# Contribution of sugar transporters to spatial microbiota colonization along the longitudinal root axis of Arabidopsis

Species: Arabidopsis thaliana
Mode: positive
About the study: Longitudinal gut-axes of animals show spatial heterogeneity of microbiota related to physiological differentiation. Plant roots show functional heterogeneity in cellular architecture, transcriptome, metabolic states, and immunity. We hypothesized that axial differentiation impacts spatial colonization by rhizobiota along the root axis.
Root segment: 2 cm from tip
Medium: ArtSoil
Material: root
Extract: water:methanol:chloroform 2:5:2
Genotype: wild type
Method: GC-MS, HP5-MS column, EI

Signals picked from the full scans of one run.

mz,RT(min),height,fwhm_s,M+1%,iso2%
133.085,11.67,2.9e4,2,14,-
272.117,11.70,2.0e4,2,19,9
128.085,12.05,6.3e4,1,-,-
156.079,12.05,5.0e4,2,18,-
84.042,12.05,4.6e4,2,8,3
230.096,12.05,3.8e4,2,19,10
246.127,12.06,2.5e5,1,21,8
73.045,12.06,1.2e5,2,-,-
348.136,12.06,2.1e4,1,28,14
96.078,12.15,1.4e5,2,-,-
61.010,12.15,7.8e4,2,-,-
138.124,12.15,5.9e4,2,12,1
110.094,12.15,3.5e4,2,10,-
82.063,12.15,3.3e4,2,-,-
83.072,12.15,2.3e4,2,-,-
80.047,12.15,2.3e4,2,-,-
108.078,12.15,2.2e4,2,-,-
94.064,12.15,2.0e4,2,-,-
174.109,12.22,2.0e4,2,18,9
384.946,12.38,2.2e4,2,37,28
355.061,12.38,4.8e5,2,34,22
73.045,12.38,2.1e5,2,8,-
147.062,12.38,1.4e5,3,15,-
400.975,12.38,1.2e5,2,36,28
221.079,12.38,1.1e5,2,21,12
281.044,12.38,1.1e5,2,28,17
266.993,12.38,4.6e4,2,24,19
415.025,12.38,3.9e4,2,40,28
326.958,12.38,3.7e4,2,30,21
73.045,12.54,7.1e4,2,-,-
217.102,12.70,2.1e4,2,22,10
156.081,12.75,4.4e4,3,-,-
173.106,12.75,3.2e4,3,16,6
277.191,12.78,2.1e4,2,26,7
97.099,12.83,2.3e4,2,10,-
73.045,12.91,2.3e5,2,8,-
217.102,12.91,1.7e5,2,20,9
204.095,12.91,1.5e5,1,19,8
333.165,12.91,5.1e4,1,31,14
189.072,12.91,4.7e4,1,17,-
191.086,12.91,2.8e4,1,18,9
221.079,12.96,2.6e4,2,22,13
133.045,13.13,1.9e4,2,-,-
217.102,13.13,3.4e5,2,25,9
73.045,13.13,3.2e5,2,8,-
147.062,13.13,2.5e5,2,14,-
319.149,13.13,1.3e5,2,29,14
205.102,13.13,8.5e4,2,-,-
129.068,13.13,6.9e4,2,-,-
155.056,13.13,6.8e4,2,-,-
186.074,13.13,6.5e4,2,13,2
307.149,13.13,5.4e4,2,27,15
189.071,13.13,5.3e4,2,20,-
128.046,13.13,5.3e4,2,-,-
103.055,13.13,5.2e4,2,10,5
204.094,13.13,4.4e4,2,-,-
117.036,13.13,4.0e4,2,-,-
149.050,13.13,3.4e4,2,-,-
332.157,13.13,3.3e4,2,35,16
157.064,13.13,2.4e4,2,16,14
101.036,13.13,2.4e4,2,-,-
171.052,13.13,2.3e4,2,13,-
191.085,13.13,2.2e4,2,18,9
146.057,13.13,2.2e4,2,-,-
277.140,13.13,2.1e4,2,29,16
243.117,13.13,2.0e4,2,24,13
171.073,13.38,3.2e5,2,17,8
73.045,13.38,3.2e5,2,8,-
243.092,13.38,2.8e5,2,20,9
100.055,13.38,8.0e4,2,-,-
189.083,13.38,5.2e4,2,21,11
341.120,13.38,4.8e4,2,27,14
186.096,13.38,4.5e4,2,21,-
188.089,13.38,2.8e4,2,-,-
100.019,13.38,2.5e4,2,-,-
99.035,13.38,1.9e4,2,-,-
217.095,13.39,2.1e4,2,22,12
292.126,13.39,2.2e4,2,31,16
299.065,13.41,1.9e4,2,26,14
156.081,13.44,3.9e5,1,14,4
155.097,13.44,1.1e5,1,-,-
245.144,13.44,7.0e4,1,22,9
203.110,13.44,4.3e4,1,-,-
347.155,13.44,2.9e4,2,34,15
229.113,13.44,2.6e4,1,-,-
139.065,13.44,2.4e4,1,-,-
131.070,13.44,2.0e4,1,-,-
173.106,13.44,1.9e4,2,-,-
217.071,13.45,1.3e6,1,20,9
73.046,13.45,6.5e5,2,-,-
147.063,13.45,3.5e5,2,15,-
450.200,13.45,1.8e5,1,39,21
232.090,13.45,1.0e5,1,27,11
305.135,13.45,8.4e4,2,28,14
191.087,13.45,6.4e4,1,18,8
149.049,13.45,6.1e4,2,-,-
74.046,13.45,5.3e4,2,-,-
257.097,13.45,4.6e4,1,24,11
133.011,13.45,3.8e4,2,-,-
133.043,13.45,2.6e4,2,-,-
169.063,13.45,2.6e4,1,18,20
131.033,13.45,2.5e4,2,-,-
129.068,13.45,2.2e4,1,-,-
129.034,13.45,2.0e4,1,-,-
143.049,13.45,2.0e4,1,15,-
218.194,13.45,2.3e4,2,-,-
292.126,13.50,2.1e4,2,31,15
295.073,13.56,2.6e4,1,23,12
204.095,13.75,2.6e4,2,-,-
429.079,13.76,1.8e5,2,42,29
73.045,13.76,1.3e5,2,8,-
341.010,13.76,7.8e4,2,34,22
355.062,13.76,7.6e4,2,35,23
221.079,13.76,5.5e4,2,24,13
281.044,13.76,3.2e4,2,27,19
400.976,13.76,2.7e4,2,38,28
207.028,13.77,2.5e4,2,-,-
273.091,13.89,2.7e5,2,21,9
147.063,13.89,1.8e5,3,16,-
73.045,13.89,1.7e5,2,8,-
347.108,13.89,8.0e4,2,31,16
375.102,13.89,6.8e4,2,31,17
363.139,13.89,5.2e4,2,30,15
465.150,13.89,3.8e4,2,40,23
183.043,13.89,3.7e4,2,15,-
211.037,13.89,3.6e4,2,15,-
149.049,13.89,3.2e4,2,-,-
257.061,13.89,3.2e4,2,21,15
117.035,13.96,3.1e4,2,10,5
285.218,13.96,1.9e4,2,22,5
316.096,14.07,2.2e4,2,26,10
73.046,14.16,2.3e5,2,9,-
173.059,14.16,1.4e5,2,13,5
157.029,14.16,8.6e4,2,12,-
316.096,14.16,8.3e4,2,24,10
157.060,14.16,6.8e4,2,12,-
245.097,14.16,4.0e4,2,-,-
129.036,14.16,4.0e4,2,-,-
149.050,14.16,1.9e4,3,-,-
221.079,14.27,2.3e4,2,24,13
73.045,14.36,1.9e5,2,9,-
217.099,14.36,1.1e5,1,25,10
361.159,14.36,6.2e4,1,31,16
110.019,14.36,6.1e4,1,7,-
204.095,14.36,5.7e4,1,24,9
191.087,14.36,4.5e4,1,19,9
68.993,14.36,2.3e4,3,-,-
189.072,14.36,1.9e4,1,20,-
129.067,14.36,1.9e4,1,-,-
217.101,14.41,8.0e4,2,18,9
307.149,14.41,3.3e4,2,29,13
103.054,14.41,2.3e4,2,11,-
147.062,14.47,1.6e5,2,16,-
149.050,14.47,2.3e4,2,-,-
146.078,14.47,2.2e4,1,-,-
73.045,14.47,3.4e5,2,-,-
331.147,14.47,2.8e5,1,29,15
431.167,14.47,9.8e4,1,38,20
446.190,14.47,8.7e4,1,39,21
187.103,14.47,5.2e4,1,-,-
188.090,14.47,4.7e4,2,-,-
243.091,14.47,4.6e4,1,23,44
189.087,14.47,4.4e4,1,-,-
259.109,14.47,3.6e4,2,-,-
74.045,14.47,3.5e4,2,-,-
316.123,14.47,3.5e4,1,33,16
201.083,14.47,3.1e4,1,25,15
261.120,14.47,2.9e4,1,28,16
357.129,14.47,2.8e4,1,35,41
100.019,14.47,2.8e4,2,-,-
100.052,14.47,2.3e4,1,-,-
171.074,14.47,1.9e4,1,-,-
217.101,14.49,6.4e4,3,20,9
307.149,14.49,2.4e4,2,29,14
518.227,14.51,4.8e4,2,47,25
428.179,14.51,2.3e4,2,47,26
191.087,14.55,3.0e4,2,18,9
204.094,14.56,5.6e4,2,-,-
319.149,14.63,4.5e5,2,29,14
73.045,14.63,4.3e5,2,8,-
147.062,14.63,3.2e5,2,14,-
205.102,14.63,1.9e5,2,18,9
217.101,14.63,1.3e5,2,21,9
160.075,14.63,1.1e5,2,17,5
157.064,14.63,9.9e4,2,15,6
129.069,14.63,7.4e4,2,-,-
117.034,14.63,5.3e4,2,9,6
149.050,14.63,4.3e4,2,-,-
229.101,14.63,3.8e4,2,27,30
204.094,14.63,3.4e4,2,-,-
189.072,14.63,3.2e4,2,23,-
103.054,14.63,2.5e4,2,12,-
89.039,14.63,2.5e4,2,9,-
305.133,14.63,1.9e4,2,-,-
204.094,14.71,4.5e4,2,-,-
218.104,14.71,1.9e4,1,-,-
73.045,14.72,9.7e4,2,-,-
217.097,14.72,6.3e4,1,-,-
110.018,14.72,2.5e4,1,6,-
117.033,14.75,1.9e4,3,10,7
